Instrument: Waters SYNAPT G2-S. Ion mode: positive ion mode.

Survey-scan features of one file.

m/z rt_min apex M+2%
519.404 9.79 1.3e3 -
728.550 9.79 9.8e2 -
510.891 9.79 8.3e2 -
772.576 9.79 7.6e2 -
640.498 9.79 7.0e2 -
814.592 9.79 5.0e2 -
429.243 9.79 3.7e2 -
173.079 9.79 3.6e2 -
788.609 9.81 2.8e3 -
789.601 9.81 4.9e2 -
284.295 9.81 4.5e2 -
551.337 9.81 4.0e2 -
689.473 9.81 3.7e2 -
709.426 9.81 3.7e2 -
684.524 9.83 1.1e3 -
557.406 9.83 8.0e2 -
577.369 9.83 5.5e2 -
744.582 9.84 2.3e3 -
593.345 9.84 1.0e3 -
684.516 9.84 5.7e2 -
439.424 9.86 9.9e2 -
723.542 9.86 4.3e2 -
870.646 9.86 4.3e2 -
334.337 9.86 4.0e2 -
838.638 9.86 3.8e2 -
690.536 9.86 3.6e2 -
439.194 9.88 5.5e2 -
354.284 9.88 5.1e2 -
664.509 9.88 3.9e2 -
612.504 9.90 2.7e3 -
406.329 9.90 1.1e3 -
535.362 9.90 5.6e2 -
495.303 9.90 4.0e2 -
552.635 9.90 3.5e2 -
568.478 9.91 3.3e3 -
512.377 9.91 6.3e2 -
335.168 9.91 4.8e2 -
694.538 9.91 3.9e2 -
419.372 9.93 2.5e3 -
524.452 9.93 2.5e3 -
